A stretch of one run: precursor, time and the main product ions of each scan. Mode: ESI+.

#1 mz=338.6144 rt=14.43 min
[321.290, 100]  [303.306, 96]  [304.302, 23]  [322.310, 22]  [163.197, 11]  [149.139, 10]  [254.190, 8]  [191.141, 7]  [240.251, 6]  [177.212, 6]  [296.231, 6]  [123.000, 6]  [282.276, 6]  [233.264, 6]  [155.203, 5]  [226.193, 5]  [170.183, 5]  [121.110, 5]  [268.142, 5]  [107.101, 4]  [142.118, 4]  [261.203, 4]  [265.240, 4]  [305.241, 4]  [193.036, 4]  [248.231, 4]  [156.050, 4]  [137.110, 4]

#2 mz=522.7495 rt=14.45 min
[298.347, 100]  [270.290, 60]  [299.325, 13]  [296.254, 11]  [271.312, 9]  [505.265, 7]  [463.262, 6]  [503.291, 6]  [463.066, 6]  [439.178, 6]  [255.068, 5]  [227.272, 5]  [450.053, 5]  [476.360, 5]  [485.274, 5]  [514.428, 5]  [482.117, 4]  [409.053, 4]  [504.299, 4]  [479.459, 4]  [450.340, 4]  [300.334, 3]  [461.225, 3]  [254.084, 3]

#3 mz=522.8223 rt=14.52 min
[298.302, 100]  [270.306, 99]  [296.309, 35]  [299.310, 32]  [297.303, 24]  [271.248, 22]  [505.303, 18]  [446.274, 18]  [504.388, 17]  [506.323, 14]  [363.023, 13]  [255.075, 13]  [367.121, 13]  [477.253, 13]  [459.124, 13]  [476.348, 12]  [437.397, 12]  [465.390, 11]  [502.858, 10]  [480.365, 9]  [463.392, 8]  [312.219, 8]  [494.104, 8]  [311.179, 7]  [365.271, 7]  [478.359, 7]  [323.081, 7]  [489.452, 7]

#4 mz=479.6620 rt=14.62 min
[197.076, 100]  [239.185, 22]  [460.328, 22]  [197.991, 11]  [458.268, 11]  [435.031, 8]  [402.272, 8]  [302.991, 7]  [462.190, 7]  [435.237, 7]  [448.397, 7]  [457.773, 7]  [349.056, 6]  [421.319, 6]  [452.335, 5]  [445.455, 5]  [336.992, 5]  [463.219, 5]  [157.053, 5]  [451.491, 5]  [421.712, 4]  [242.272, 4]  [458.773, 4]  [324.334, 4]  [457.147, 4]  [422.365, 4]  [401.743, 4]  [461.217, 4]

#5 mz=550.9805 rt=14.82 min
[535.399, 100]  [298.345, 97]  [533.225, 23]  [296.341, 17]  [299.336, 14]  [393.089, 13]  [343.183, 10]  [177.028, 10]  [256.094, 9]  [534.177, 8]  [534.829, 8]  [465.188, 7]  [385.049, 7]  [488.522, 6]  [377.231, 5]  [283.115, 5]  [213.989, 5]  [534.456, 5]  [287.112, 5]  [515.056, 4]  [532.226, 4]  [495.209, 4]  [505.331, 4]  [383.098, 4]  [194.991, 4]  [447.534, 4]  [294.163, 4]  [296.960, 4]

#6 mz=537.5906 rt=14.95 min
[255.119, 100]  [497.262, 20]  [197.089, 13]  [256.147, 13]  [491.416, 6]  [213.173, 4]  [331.166, 4]  [492.366, 4]  [511.960, 3]

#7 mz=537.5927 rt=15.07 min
[255.091, 100]  [402.245, 22]  [261.020, 20]  [401.285, 16]  [497.310, 16]  [479.397, 15]  [326.178, 14]  [325.272, 14]  [331.100, 12]  [491.339, 11]  [338.022, 11]  [518.221, 10]  [510.459, 10]  [497.091, 9]  [472.991, 9]  [256.158, 9]  [425.215, 9]  [396.334, 9]  [243.013, 9]  [296.275, 8]  [471.178, 8]  [489.031, 8]  [528.681, 8]  [520.608, 8]  [462.397, 7]  [197.084, 7]  [398.116, 7]  [368.368, 7]

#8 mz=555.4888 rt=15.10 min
[327.116, 100]  [285.985, 74]  [511.122, 73]  [311.235, 56]  [371.042, 56]  [537.165, 54]  [527.356, 46]  [438.452, 41]  [539.316, 40]  [538.228, 40]  [512.284, 35]  [513.399, 35]  [521.267, 32]  [537.385, 31]  [300.186, 30]  [508.673, 29]  [261.272, 25]  [411.303, 25]  [270.274, 24]  [510.429, 24]  [263.137, 24]  [329.138, 23]  [495.303, 23]  [358.210, 23]  [413.147, 22]  [486.481, 22]  [509.122, 21]  [371.240, 21]

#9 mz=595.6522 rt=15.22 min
[313.183, 100]  [255.135, 29]  [271.077, 16]  [577.262, 8]  [314.155, 5]  [271.260, 3]

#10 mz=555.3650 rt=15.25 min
[298.352, 100]  [327.053, 82]  [539.378, 70]  [286.007, 65]  [537.179, 57]  [511.144, 55]  [509.219, 54]  [422.409, 43]  [436.334, 42]  [328.099, 38]  [451.272, 38]  [177.016, 38]  [239.243, 36]  [536.352, 35]  [371.324, 34]  [529.424, 34]  [538.964, 32]  [370.978, 31]  [483.270, 29]  [532.243, 29]  [311.153, 28]  [405.102, 26]  [538.403, 25]  [511.338, 25]  [283.156, 25]  [283.316, 24]  [203.084, 24]  [441.273, 23]

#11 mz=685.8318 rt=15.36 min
[640.293, 100]  [515.344, 27]  [465.211, 25]  [616.335, 21]  [599.217, 19]  [282.959, 18]  [417.272, 18]  [329.303, 16]  [641.154, 15]  [196.093, 14]  [446.209, 10]  [643.341, 8]  [243.240, 8]  [537.270, 7]  [359.209, 6]  [671.183, 4]  [532.270, 4]  [641.302, 4]  [555.486, 3]

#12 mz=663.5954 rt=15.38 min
[607.305, 100]  [551.303, 85]  [495.258, 31]  [608.279, 27]  [552.298, 26]  [496.190, 15]  [549.292, 6]  [553.236, 5]  [497.288, 4]  [489.396, 3]

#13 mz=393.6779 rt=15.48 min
[268.149, 100]  [269.156, 50]  [267.151, 25]  [335.263, 15]  [199.080, 13]  [270.172, 9]  [211.182, 9]  [309.204, 7]  [251.166, 6]  [283.215, 6]  [375.268, 6]  [227.116, 5]  [215.104, 5]  [253.084, 4]  [212.136, 4]  [336.249, 4]  [297.226, 4]  [281.177, 4]  [249.109, 3]  [291.201, 3]  [173.099, 3]  [225.105, 3]  [254.080, 3]

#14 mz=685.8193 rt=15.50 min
[640.287, 100]  [196.052, 31]  [431.090, 29]  [669.391, 21]  [467.116, 19]  [600.128, 19]  [641.343, 18]  [599.184, 18]  [666.209, 16]  [277.085, 13]  [683.243, 13]  [515.393, 13]  [648.400, 12]  [214.084, 12]  [630.741, 12]  [629.209, 11]  [571.360, 11]  [241.286, 11]  [667.372, 11]  [618.428, 10]  [303.115, 10]  [497.147, 10]  [531.115, 8]  [634.210, 8]  [616.392, 8]  [642.430, 8]  [668.335, 8]  [639.740, 7]

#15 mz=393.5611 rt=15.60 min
[268.146, 100]  [269.138, 46]  [267.144, 21]  [335.240, 14]  [251.197, 10]  [309.155, 9]  [211.147, 9]  [213.061, 8]  [270.210, 6]  [199.101, 6]  [375.230, 5]  [283.225, 5]  [323.215, 4]  [223.154, 4]  [265.174, 4]  [241.154, 4]  [183.099, 3]  [173.096, 3]  [305.167, 3]  [197.126, 3]  [336.311, 3]

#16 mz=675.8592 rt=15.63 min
[563.264, 100]  [350.165, 73]  [336.069, 50]  [463.183, 27]  [337.157, 24]  [232.191, 24]  [449.239, 24]  [641.032, 22]  [549.325, 19]  [339.116, 18]  [351.073, 17]  [354.138, 17]  [448.442, 16]  [564.035, 16]  [506.084, 16]  [593.339, 15]  [658.441, 14]  [564.320, 14]  [324.334, 11]  [321.307, 11]  [633.303, 10]  [476.377, 10]  [410.053, 10]  [349.366, 9]  [188.053, 9]  [336.261, 8]  [356.334, 8]  [606.147, 8]

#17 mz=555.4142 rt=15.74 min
[260.096, 100]  [371.051, 78]  [327.138, 51]  [537.410, 44]  [361.218, 43]  [538.297, 41]  [283.237, 39]  [311.267, 33]  [418.118, 30]  [449.157, 27]  [203.241, 26]  [536.304, 25]  [327.960, 24]  [546.866, 23]  [509.680, 23]  [538.932, 22]  [256.303, 22]  [174.116, 22]  [486.240, 20]  [285.172, 20]  [429.116, 19]  [511.052, 19]  [282.303, 18]  [298.270, 17]  [423.238, 17]  [324.179, 17]  [536.693, 17]  [480.398, 17]

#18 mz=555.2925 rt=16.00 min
[519.328, 100]  [511.218, 52]  [371.158, 47]  [260.092, 36]  [327.177, 33]  [461.351, 32]  [553.382, 29]  [475.803, 21]  [317.054, 20]  [305.170, 17]  [520.392, 16]  [313.106, 16]  [537.375, 16]  [275.042, 15]  [409.316, 13]  [512.928, 12]  [521.243, 12]  [484.241, 12]  [536.430, 11]  [522.522, 11]  [314.101, 11]  [359.898, 11]  [535.556, 10]  [533.295, 10]  [540.429, 10]  [312.272, 10]  [433.149, 10]  [261.168, 10]

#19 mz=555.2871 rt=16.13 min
[519.392, 100]  [461.349, 33]  [520.295, 24]  [553.350, 15]  [537.346, 8]  [513.209, 7]  [462.310, 6]  [327.145, 5]  [509.234, 5]  [511.261, 5]  [539.481, 4]  [520.463, 4]  [284.178, 4]  [500.397, 4]  [348.202, 4]  [521.451, 4]  [389.147, 4]  [329.145, 3]  [538.525, 3]  [494.460, 3]  [510.997, 3]  [242.115, 3]  [528.053, 3]

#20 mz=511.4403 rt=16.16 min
[327.057, 100]  [495.314, 78]  [283.096, 70]  [467.228, 43]  [465.223, 37]  [311.348, 35]  [228.195, 28]  [493.172, 24]  [331.335, 21]  [423.119, 20]  [230.022, 18]  [256.228, 17]  [324.395, 17]  [394.241, 17]  [466.209, 16]  [494.015, 15]  [243.053, 14]  [442.834, 14]  [464.696, 13]  [342.897, 13]  [494.317, 12]  [229.147, 12]  [323.991, 12]  [317.084, 11]  [367.428, 11]  [466.498, 11]  [415.272, 11]  [438.475, 11]

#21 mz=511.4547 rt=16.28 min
[283.181, 100]  [495.272, 65]  [284.063, 53]  [493.257, 46]  [327.046, 37]  [440.384, 34]  [374.741, 23]  [379.152, 22]  [494.373, 20]  [159.022, 19]  [423.237, 18]  [327.230, 18]  [256.303, 18]  [350.377, 18]  [298.249, 17]  [493.651, 17]  [465.023, 16]  [311.244, 16]  [397.392, 16]  [496.184, 16]  [487.335, 15]  [178.022, 15]  [427.459, 14]  [378.397, 14]  [465.264, 14]  [424.116, 13]  [368.352, 11]  [355.209, 11]

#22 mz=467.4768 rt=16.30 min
[239.142, 100]  [335.072, 82]  [337.112, 73]  [425.237, 67]  [339.142, 66]  [404.186, 65]  [411.264, 58]  [424.194, 57]  [327.236, 55]  [338.110, 52]  [299.164, 49]  [418.207, 45]  [431.673, 42]  [347.130, 42]  [326.248, 41]  [387.270, 37]  [421.401, 37]  [431.203, 35]  [420.212, 35]  [283.097, 35]  [374.225, 33]  [452.126, 33]  [451.168, 32]  [439.207, 30]  [417.106, 30]  [396.165, 29]  [418.686, 29]  [328.201, 29]

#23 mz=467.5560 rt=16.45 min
[337.110, 100]  [421.257, 88]  [325.146, 88]  [239.039, 81]  [418.259, 70]  [451.260, 53]  [425.281, 48]  [411.200, 46]  [283.114, 45]  [355.059, 45]  [432.768, 44]  [407.826, 42]  [433.346, 38]  [326.129, 38]  [327.202, 38]  [396.074, 37]  [391.676, 37]  [432.365, 36]  [397.272, 34]  [375.207, 34]  [316.043, 33]  [327.710, 31]  [417.737, 30]  [333.057, 29]  [420.764, 28]  [267.039, 28]  [292.110, 28]  [449.462, 28]

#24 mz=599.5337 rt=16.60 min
[555.179, 100]  [582.308, 71]  [514.866, 62]  [584.366, 44]  [511.243, 41]  [557.125, 36]  [581.348, 30]  [394.180, 30]  [426.115, 30]  [583.405, 30]  [543.209, 30]  [563.241, 30]  [494.366, 26]  [544.397, 26]  [239.022, 25]  [371.198, 24]  [413.428, 23]  [551.522, 22]  [552.776, 22]  [449.097, 21]  [309.053, 21]  [327.178, 20]  [221.056, 20]  [200.054, 18]  [458.423, 18]  [283.022, 18]  [488.490, 17]  [243.116, 17]

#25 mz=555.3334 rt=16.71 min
[511.226, 100]  [371.153, 81]  [553.330, 74]  [327.177, 52]  [270.882, 50]  [257.047, 45]  [331.804, 44]  [524.334, 44]  [519.461, 42]  [539.300, 39]  [297.156, 37]  [493.183, 36]  [520.303, 33]  [513.147, 30]  [483.272, 28]  [511.652, 25]  [467.241, 25]  [521.337, 25]  [381.398, 24]  [495.362, 23]  [449.133, 23]  [384.803, 22]  [189.147, 22]  [305.147, 22]  [316.365, 22]  [536.336, 21]  [510.432, 20]  [450.210, 19]

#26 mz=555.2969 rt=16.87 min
[535.562, 100]  [297.360, 44]  [296.307, 30]  [553.355, 26]  [315.352, 21]  [327.107, 18]  [260.139, 13]  [371.094, 13]  [314.342, 12]  [405.106, 11]  [535.228, 10]  [537.200, 10]  [395.116, 10]  [536.529, 9]  [303.093, 9]  [316.247, 9]  [493.062, 8]  [257.202, 8]  [496.462, 8]  [536.149, 7]  [431.116, 7]  [532.617, 7]  [396.180, 7]  [536.862, 7]  [466.122, 6]  [350.397, 6]  [328.134, 6]  [224.022, 5]

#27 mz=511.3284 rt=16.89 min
[327.122, 100]  [283.159, 84]  [493.129, 40]  [423.223, 32]  [449.387, 31]  [256.276, 30]  [465.217, 25]  [468.565, 25]  [338.252, 24]  [467.394, 23]  [465.376, 22]  [428.680, 22]  [176.941, 21]  [398.241, 21]  [390.023, 20]  [453.368, 20]  [284.057, 18]  [343.796, 17]  [239.210, 16]  [148.992, 14]  [311.241, 14]  [439.300, 14]  [486.459, 14]  [495.144, 13]  [384.178, 12]  [405.188, 11]  [483.022, 11]  [395.468, 11]

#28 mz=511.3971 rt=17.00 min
[283.117, 100]  [327.090, 37]  [467.190, 23]  [397.207, 19]  [396.272, 18]  [449.477, 17]  [495.442, 16]  [465.173, 16]  [493.287, 15]  [494.121, 14]  [425.272, 14]  [304.022, 14]  [493.025, 12]  [328.118, 12]  [447.086, 11]  [478.241, 10]  [261.263, 10]  [494.344, 8]  [467.569, 8]  [257.206, 8]  [405.084, 7]  [214.943, 7]  [265.089, 7]  [407.116, 7]  [492.272, 6]  [451.210, 6]  [426.178, 6]  [213.022, 6]

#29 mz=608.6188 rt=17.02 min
[355.088, 100]  [468.265, 57]  [541.211, 45]  [511.053, 44]  [601.397, 42]  [540.400, 41]  [599.929, 38]  [551.303, 38]  [509.141, 34]  [410.335, 32]  [284.951, 32]  [467.186, 31]  [489.272, 31]  [465.711, 29]  [453.053, 29]  [279.023, 29]  [409.178, 28]  [580.772, 27]  [572.368, 27]  [519.687, 27]  [439.705, 26]  [591.120, 26]  [545.428, 26]  [468.445, 25]  [324.245, 25]  [415.460, 24]  [493.365, 24]  [264.116, 24]

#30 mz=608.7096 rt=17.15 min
[354.996, 100]  [268.879, 47]  [467.279, 39]  [592.688, 38]  [470.428, 36]  [448.023, 33]  [348.242, 29]  [580.772, 29]  [551.412, 28]  [547.430, 28]  [445.209, 24]  [591.449, 21]  [381.178, 19]  [590.492, 19]  [324.336, 18]  [579.303, 18]  [589.242, 18]  [335.085, 17]  [401.990, 17]  [493.459, 17]  [307.272, 17]  [577.568, 17]  [421.210, 16]  [589.055, 15]  [523.053, 14]  [549.178, 14]  [523.245, 14]  [561.184, 14]

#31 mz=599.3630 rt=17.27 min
[555.226, 100]  [556.205, 42]  [582.960, 28]  [327.079, 22]  [423.240, 20]  [583.464, 20]  [415.129, 20]  [259.106, 18]  [572.582, 17]  [539.299, 16]  [467.269, 16]  [579.678, 15]  [581.556, 15]  [493.300, 15]  [493.147, 15]  [284.878, 14]  [176.982, 13]  [391.084, 13]  [449.991, 13]  [539.560, 12]  [438.392, 12]  [430.868, 12]  [597.240, 11]  [428.428, 11]  [569.241, 11]  [346.178, 10]  [557.397, 10]  [285.124, 10]

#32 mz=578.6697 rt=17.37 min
[560.555, 100]  [296.320, 100]  [561.571, 39]  [297.315, 22]  [314.304, 21]  [315.283, 7]  [562.477, 6]  [533.279, 6]  [282.295, 5]

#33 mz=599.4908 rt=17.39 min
[581.314, 100]  [387.039, 96]  [423.055, 84]  [575.460, 72]  [349.285, 64]  [370.053, 59]  [456.179, 59]  [511.200, 53]  [432.179, 52]  [311.337, 46]  [344.116, 44]  [583.406, 44]  [533.273, 43]  [498.588, 41]  [457.116, 40]  [539.465, 40]  [582.180, 40]  [176.960, 40]  [210.055, 37]  [554.822, 36]  [554.209, 35]  [430.913, 35]  [555.418, 33]  [536.365, 33]  [555.116, 33]  [506.366, 32]  [261.096, 32]  [422.367, 32]

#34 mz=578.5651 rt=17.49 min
[560.560, 100]  [296.326, 88]  [561.555, 35]  [314.345, 20]  [297.291, 15]  [562.597, 9]  [533.259, 4]

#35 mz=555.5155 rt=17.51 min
[371.141, 100]  [511.249, 92]  [327.121, 82]  [328.103, 67]  [312.266, 52]  [362.022, 41]  [537.483, 40]  [379.212, 38]  [176.902, 38]  [386.731, 37]  [394.147, 37]  [509.441, 37]  [456.336, 34]  [480.272, 34]  [327.334, 31]  [523.459, 29]  [537.028, 28]  [487.241, 28]  [199.053, 27]  [537.216, 25]  [299.240, 25]  [536.427, 24]  [449.297, 23]  [227.178, 22]  [506.741, 22]  [499.556, 21]  [475.242, 21]  [258.959, 21]

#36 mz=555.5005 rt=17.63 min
[371.238, 100]  [511.195, 100]  [538.345, 69]  [536.515, 65]  [539.076, 48]  [386.703, 36]  [405.172, 35]  [537.480, 31]  [523.993, 27]  [512.152, 27]  [510.246, 25]  [327.154, 24]  [426.085, 23]  [481.553, 23]  [492.116, 22]  [535.575, 22]  [508.369, 21]  [347.184, 21]  [536.978, 21]  [382.459, 20]  [513.653, 19]  [343.337, 18]  [372.228, 17]  [303.228, 17]  [519.272, 16]  [388.745, 15]  [449.174, 14]  [532.584, 13]

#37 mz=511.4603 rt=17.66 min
[283.187, 100]  [327.147, 96]  [495.379, 69]  [442.687, 57]  [324.322, 47]  [317.192, 36]  [476.118, 33]  [449.196, 31]  [370.246, 30]  [342.996, 30]  [397.180, 29]  [217.272, 27]  [467.408, 27]  [465.451, 26]  [240.177, 25]  [496.151, 24]  [256.249, 21]  [379.084, 21]  [328.086, 21]  [493.181, 20]  [287.115, 19]  [489.240, 19]  [444.085, 18]  [342.678, 18]  [464.986, 18]  [257.209, 17]  [273.081, 16]  [417.740, 16]

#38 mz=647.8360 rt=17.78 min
[441.254, 100]  [591.368, 44]  [385.216, 25]  [442.242, 22]  [592.356, 19]  [329.149, 14]  [347.138, 12]  [291.084, 10]  [235.025, 7]  [386.203, 7]  [535.249, 7]  [326.326, 4]  [423.211, 4]  [403.216, 4]  [273.054, 4]  [330.191, 4]  [536.197, 3]  [348.202, 3]

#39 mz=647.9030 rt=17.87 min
[441.269, 100]  [591.308, 47]  [385.253, 28]  [442.230, 26]  [347.119, 19]  [592.298, 16]  [291.081, 13]  [329.143, 13]  [296.308, 12]  [234.998, 8]  [535.356, 8]  [386.214, 7]  [273.130, 6]  [443.267, 5]  [348.195, 5]  [423.176, 5]  [330.173, 5]  [353.400, 3]

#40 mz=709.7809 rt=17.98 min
[693.264, 100]  [695.289, 55]  [694.295, 45]  [663.394, 30]  [664.371, 19]  [653.180, 14]  [631.464, 6]  [607.274, 6]  [487.107, 6]  [655.172, 6]  [654.258, 5]  [608.267, 5]  [632.459, 3]  [696.275, 3]  [521.129, 3]  [653.398, 3]  [539.221, 3]  [637.211, 3]

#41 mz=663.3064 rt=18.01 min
[551.298, 100]  [549.256, 97]  [607.323, 67]  [336.142, 62]  [608.308, 31]  [495.226, 28]  [449.259, 28]  [552.236, 18]  [550.203, 17]  [337.104, 12]  [496.237, 11]  [218.005, 7]  [355.162, 6]  [354.233, 5]  [467.315, 5]  [448.978, 5]  [651.331, 4]  [647.232, 4]  [646.151, 4]  [552.479, 4]  [613.086, 4]  [654.359, 4]  [339.053, 4]  [625.897, 4]  [645.219, 4]  [643.805, 4]  [219.109, 3]  [641.087, 3]

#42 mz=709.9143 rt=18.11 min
[693.266, 100]  [695.275, 47]  [694.302, 35]  [663.392, 32]  [664.390, 20]  [653.243, 20]  [631.377, 11]  [690.495, 7]  [655.151, 7]  [696.289, 6]  [655.368, 6]  [691.001, 5]  [692.494, 5]  [691.553, 5]  [431.137, 5]  [608.343, 5]  [571.127, 4]  [625.023, 4]  [573.107, 4]  [384.429, 4]  [607.352, 4]  [680.678, 4]  [521.039, 3]  [324.303, 3]  [447.036, 3]

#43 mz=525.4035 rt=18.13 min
[327.179, 100]  [496.227, 84]  [509.835, 67]  [502.950, 65]  [430.785, 60]  [270.133, 50]  [172.053, 46]  [492.147, 46]  [339.116, 46]  [420.744, 44]  [505.154, 32]  [466.092, 31]  [457.179, 29]  [170.897, 29]  [388.084, 28]  [439.866, 25]  [498.272, 25]  [482.084, 24]  [509.205, 22]  [172.959, 22]  [483.135, 21]  [364.990, 20]  [495.461, 19]  [301.742, 19]  [380.868, 18]  [446.273, 18]  [483.274, 17]  [506.741, 17]

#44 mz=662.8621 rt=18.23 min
[551.274, 100]  [607.278, 92]  [549.262, 85]  [552.285, 71]  [336.132, 71]  [495.208, 51]  [449.241, 49]  [608.311, 32]  [550.237, 29]  [496.305, 28]  [218.096, 22]  [337.057, 21]  [337.218, 14]  [354.230, 10]  [450.270, 10]  [635.133, 10]  [490.681, 8]  [661.077, 7]  [645.120, 7]  [583.026, 7]  [597.971, 6]  [291.084, 6]  [504.803, 6]  [439.172, 5]  [647.397, 5]  [443.803, 5]  [650.243, 5]  [645.653, 5]

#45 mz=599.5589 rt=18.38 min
[555.107, 100]  [449.349, 98]  [582.199, 56]  [483.334, 52]  [494.148, 50]  [451.522, 47]  [535.241, 46]  [553.620, 42]  [438.273, 32]  [570.053, 26]  [536.147, 26]  [263.147, 25]  [498.897, 25]  [559.491, 24]  [518.209, 24]  [572.492, 23]  [444.367, 23]  [297.116, 22]  [522.866, 21]  [581.837, 21]  [242.120, 21]  [454.022, 21]  [580.273, 20]  [521.897, 20]  [430.428, 20]  [500.274, 20]  [576.616, 20]  [516.714, 19]

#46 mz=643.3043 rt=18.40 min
[599.241, 100]  [625.274, 33]  [511.167, 33]  [415.241, 31]  [196.139, 26]  [542.625, 26]  [600.233, 24]  [562.991, 23]  [579.834, 22]  [589.492, 22]  [597.885, 22]  [375.023, 21]  [637.772, 21]  [624.647, 19]  [389.429, 18]  [197.057, 18]  [335.272, 18]  [605.803, 17]  [613.107, 17]  [603.929, 17]  [607.835, 16]  [566.334, 16]  [419.444, 16]  [568.584, 16]  [621.366, 15]  [619.241, 15]  [550.808, 15]  [545.433, 15]

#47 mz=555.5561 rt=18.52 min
[455.286, 100]  [462.116, 84]  [510.671, 83]  [510.471, 61]  [362.892, 60]  [496.074, 56]  [423.197, 47]  [552.661, 45]  [379.178, 41]  [511.106, 41]  [495.101, 37]  [509.679, 37]  [498.955, 35]  [527.558, 34]  [492.868, 31]  [472.554, 30]  [492.466, 30]  [456.021, 30]  [500.081, 29]  [514.803, 29]  [496.524, 29]  [501.526, 29]  [465.960, 28]  [478.490, 27]  [525.335, 27]  [508.757, 26]  [508.022, 25]  [456.897, 24]

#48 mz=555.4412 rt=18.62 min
[455.204, 100]  [509.560, 87]  [463.460, 73]  [531.023, 71]  [525.017, 68]  [495.120, 62]  [497.073, 61]  [349.085, 61]  [526.286, 60]  [508.025, 60]  [553.631, 56]  [239.151, 56]  [523.520, 55]  [545.928, 54]  [457.197, 53]  [525.450, 53]  [361.772, 52]  [521.057, 51]  [508.522, 48]  [512.280, 46]  [516.401, 46]  [511.177, 45]  [501.523, 45]  [508.714, 42]  [547.084, 41]  [506.971, 41]  [497.702, 40]  [528.025, 38]

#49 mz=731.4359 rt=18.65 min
[731.434, 100]  [478.398, 66]  [632.571, 64]  [687.266, 58]  [686.493, 44]  [688.308, 40]  [713.241, 37]  [529.929, 37]  [721.460, 35]  [630.843, 33]  [597.491, 33]  [656.367, 32]  [511.241, 32]  [360.022, 31]  [659.460, 31]  [433.022, 31]  [671.309, 31]  [672.649, 26]  [372.022, 26]  [701.899, 25]  [729.303, 25]  [671.681, 24]  [657.116, 21]  [334.147, 21]  [638.928, 20]  [711.464, 20]  [669.528, 20]  [519.118, 19]

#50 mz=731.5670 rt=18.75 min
[656.432, 100]  [687.341, 88]  [708.367, 68]  [729.836, 50]  [711.812, 48]  [710.960, 41]  [712.444, 38]  [638.991, 35]  [690.256, 34]  [511.147, 34]  [599.337, 30]  [642.803, 29]  [657.553, 28]  [717.586, 28]  [714.710, 27]  [685.860, 27]  [599.928, 27]  [639.617, 26]  [665.273, 25]  [643.430, 25]  [643.028, 24]  [707.493, 24]  [603.740, 24]  [661.272, 23]  [683.532, 23]  [709.344, 23]  [683.087, 23]  [715.210, 22]

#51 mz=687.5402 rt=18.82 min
[611.507, 100]  [623.116, 98]  [585.274, 68]  [684.560, 61]  [641.469, 58]  [648.616, 55]  [643.191, 54]  [640.210, 51]  [353.803, 48]  [557.115, 48]  [613.388, 47]  [639.147, 44]  [431.020, 37]  [279.178, 37]  [664.398, 37]  [612.803, 33]  [641.170, 33]  [673.272, 31]  [597.399, 30]  [625.244, 30]  [362.866, 30]  [600.423, 30]  [663.430, 27]  [642.367, 26]  [623.527, 26]  [595.871, 25]  [678.023, 23]  [587.865, 23]

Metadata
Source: Fungi
Mass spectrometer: amaZon X
Preparation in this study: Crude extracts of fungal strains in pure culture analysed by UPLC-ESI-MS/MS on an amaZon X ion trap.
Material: crude extract of pure fungal culture
Setting: root endosphere isolate
Method: UPLC-ESI-MS/MS, amaZon X
Project: Metabolomics-based chemotaxonomy of root endophytic fungi - UPLC-ESI-MS/MS dataset
Tags: Endophytes, Fungi
